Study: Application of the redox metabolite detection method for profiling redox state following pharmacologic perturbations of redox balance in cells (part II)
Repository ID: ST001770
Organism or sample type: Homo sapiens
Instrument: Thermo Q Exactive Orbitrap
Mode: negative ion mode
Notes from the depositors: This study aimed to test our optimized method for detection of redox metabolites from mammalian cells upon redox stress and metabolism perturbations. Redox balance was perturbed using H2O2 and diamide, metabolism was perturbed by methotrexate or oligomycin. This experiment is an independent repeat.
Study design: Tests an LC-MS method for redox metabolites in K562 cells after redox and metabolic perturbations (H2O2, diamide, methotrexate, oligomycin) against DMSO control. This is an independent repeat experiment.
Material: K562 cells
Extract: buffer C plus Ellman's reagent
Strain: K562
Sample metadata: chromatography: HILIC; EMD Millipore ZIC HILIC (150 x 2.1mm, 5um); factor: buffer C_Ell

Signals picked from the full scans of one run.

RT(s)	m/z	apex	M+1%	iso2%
432	369.008	8.6e4	-	-
432	325.018	5.5e4	15	-
434	784.156	4.0e5	31	-
434	120.070	3.6e5	-	-
434	429.152	1.6e5	-	-
434	115.053	9.1e4	-	-
434	112.012	6.0e4	-	-
434	176.020	5.8e4	-	-
434	228.000	5.6e4	-	-
435	411.142	6.9e4	-	-
436	365.037	2.7e5	-	-
436	208.986	1.4e5	-	-
436	187.109	1.4e5	-	-
436	114.052	1.2e5	-	-
436	226.072	7.0e4	-	-
436	177.041	6.4e4	-	-
436	161.046	5.8e4	-	-
436	303.036	5.8e4	-	-
438	112.988	4.2e5	-	-
438	74.991	7.8e4	-	-
438	398.048	7.1e4	-	-
438	157.051	6.8e4	-	-
438	108.004	6.6e4	-	-
440	85.030	7.6e5	-	-
440	242.041	1.8e5	4	-
440	177.092	1.1e5	-	-
440	265.057	1.1e5	-	-
440	203.052	1.0e5	-	-
440	338.027	8.2e4	-	-
440	320.076	8.0e4	-	-
440	245.054	7.9e4	-	-
440	152.035	7.4e4	-	-
440	113.061	6.1e4	-	-
441	573.117	5.5e5	29	17
442	286.054	4.0e5	24	-
442	376.066	2.8e5	18	-
442	370.946	1.4e5	-	-
442	392.061	8.2e4	-	-
442	317.975	7.4e4	-	-
442	360.106	7.4e4	-	-
